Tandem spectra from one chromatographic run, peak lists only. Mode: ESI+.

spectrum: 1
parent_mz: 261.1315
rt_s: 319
Mz: [106.0649, 215.1258, 220.8869, 222.9338, 229.1451, 236.8870]
ab: [100, 76, 78, 73, 69, 38]

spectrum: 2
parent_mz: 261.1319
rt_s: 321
Mz: [76.0414, 219.0645, 236.9026, 259.1151, 261.1320]
ab: [10, 8, 7, 7, 100]

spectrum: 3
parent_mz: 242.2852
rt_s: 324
Mz: [85.1022, 113.1355, 126.9688, 129.1449, 242.2821]
ab: [19, 5, 8, 11, 100]

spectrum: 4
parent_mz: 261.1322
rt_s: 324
Mz: [89.0626, 115.0884, 148.0735, 169.9913, 240.9246, 259.1170, 261.1326]
ab: [4, 7, 7, 4, 7, 10, 100]

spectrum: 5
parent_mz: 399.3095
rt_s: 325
Mz: [133.1004, 139.0368, 199.0972, 222.1355, 233.1868, 353.8365, 354.0010, 358.3416, 399.3126]
ab: [8, 16, 10, 5, 13, 11, 20, 9, 100]

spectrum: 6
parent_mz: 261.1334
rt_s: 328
Mz: [89.0617, 198.1801, 235.0978, 259.1130, 261.1337]
ab: [7, 3, 7, 10, 100]

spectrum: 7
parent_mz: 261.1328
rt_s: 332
Mz: [81.0711, 114.0702, 174.9039, 189.9256, 261.1306]
ab: [7, 8, 3, 8, 100]

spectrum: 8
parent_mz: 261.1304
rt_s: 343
Mz: [154.0504, 215.1663, 259.1146, 261.1305]
ab: [13, 12, 11, 100]

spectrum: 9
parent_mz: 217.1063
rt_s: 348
Mz: [96.0885, 97.9286, 217.1049]
ab: [12, 5, 100]

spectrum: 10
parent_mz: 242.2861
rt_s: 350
Mz: [85.1017, 186.1016, 223.1622, 225.0425, 242.2878]
ab: [9, 9, 9, 11, 100]

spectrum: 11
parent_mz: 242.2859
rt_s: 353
Mz: [85.1002, 88.0457, 136.1066, 236.8624, 242.2891]
ab: [11, 5, 7, 5, 100]

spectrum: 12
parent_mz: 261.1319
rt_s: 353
Mz: [116.9711, 208.8839, 259.0955]
ab: [100, 97, 38]

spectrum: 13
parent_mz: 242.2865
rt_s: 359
Mz: [139.0486, 139.1018, 218.8629, 242.2843]
ab: [11, 5, 9, 100]

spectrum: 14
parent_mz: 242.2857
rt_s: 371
Mz: [85.1037, 89.0647, 133.0615, 199.1127, 242.2881]
ab: [19, 8, 10, 8, 100]

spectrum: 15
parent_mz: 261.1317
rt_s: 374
Mz: [169.0994, 236.0341, 261.1323]
ab: [5, 9, 100]

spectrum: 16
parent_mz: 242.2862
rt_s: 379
Mz: [85.1044, 157.0999, 217.9475, 220.8735, 242.2854]
ab: [14, 5, 2, 3, 100]

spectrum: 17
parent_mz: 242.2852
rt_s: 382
Mz: [85.1014, 113.1321, 175.0901, 226.1816, 242.2865]
ab: [11, 1, 2, 1, 100]

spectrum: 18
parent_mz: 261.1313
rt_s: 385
Mz: [111.0891, 114.0028, 137.0605, 192.8761, 217.1393, 225.8833, 236.1415, 253.8838, 261.1303]
ab: [7, 10, 8, 5, 11, 5, 6, 9, 100]

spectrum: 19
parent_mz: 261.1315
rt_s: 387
Mz: [120.0571, 189.1682, 233.9213, 255.8959, 259.1064, 259.2565, 261.1316]
ab: [9, 11, 6, 10, 8, 11, 100]

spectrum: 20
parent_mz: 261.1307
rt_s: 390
Mz: [110.0725, 175.0570, 199.1792, 218.0617, 259.1496, 261.1309]
ab: [5, 7, 12, 5, 7, 100]

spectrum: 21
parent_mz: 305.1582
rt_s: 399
Mz: [87.0451, 143.0966, 164.9207, 199.1391, 305.1570]
ab: [12, 14, 8, 10, 100]

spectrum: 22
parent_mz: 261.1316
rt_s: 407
Mz: [129.0589, 218.8628, 233.8955, 259.0975, 261.1329]
ab: [9, 6, 6, 4, 100]

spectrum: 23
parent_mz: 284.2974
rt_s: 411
Mz: [88.0766, 149.1289, 159.1593, 167.1532, 186.1867, 241.2679, 242.2791, 247.2436, 265.2496, 284.2978]
ab: [10, 9, 8, 11, 13, 6, 9, 9, 6, 100]

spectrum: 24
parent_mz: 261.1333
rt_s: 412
Mz: [175.0649, 259.1140, 261.1317]
ab: [7, 9, 100]

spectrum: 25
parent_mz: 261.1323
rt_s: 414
Mz: [84.0814, 176.1076, 224.1648, 244.1700, 259.2563, 261.1311]
ab: [8, 9, 11, 5, 6, 100]

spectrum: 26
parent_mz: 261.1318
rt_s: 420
Mz: [88.0803, 231.2545, 236.8916, 259.1148, 261.1335]
ab: [11, 6, 6, 14, 100]

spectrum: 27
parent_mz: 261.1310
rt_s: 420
Mz: [169.1073, 178.1228, 191.1062, 226.8987, 229.1044, 231.2540, 259.1067, 261.1331]
ab: [11, 6, 10, 9, 11, 11, 15, 100]

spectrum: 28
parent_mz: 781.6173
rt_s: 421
Mz: [121.1050, 164.9091, 184.0739, 255.0611, 283.2581, 284.2561, 284.2982, 285.2732, 311.2899, 323.2442, 520.5428, 538.5233, 619.4005, 634.5656, 777.6910, 779.5019, 779.6246, 781.6182]
ab: [3, 3, 15, 3, 4, 3, 6, 3, 4, 3, 3, 3, 4, 3, 3, 3, 3, 100]

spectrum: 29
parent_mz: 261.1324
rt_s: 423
Mz: [134.0837, 153.0935, 189.0880, 259.1085, 261.1335]
ab: [7, 7, 5, 12, 100]

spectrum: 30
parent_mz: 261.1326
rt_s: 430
Mz: [80.0526, 175.0691, 234.0889, 259.1183, 261.1331]
ab: [8, 5, 7, 22, 100]

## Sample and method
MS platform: maXis
Run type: blank
Method: RP C18 LC-MS/MS positive, maXis qTOF
Data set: AMG 500 antibiotics 09222016
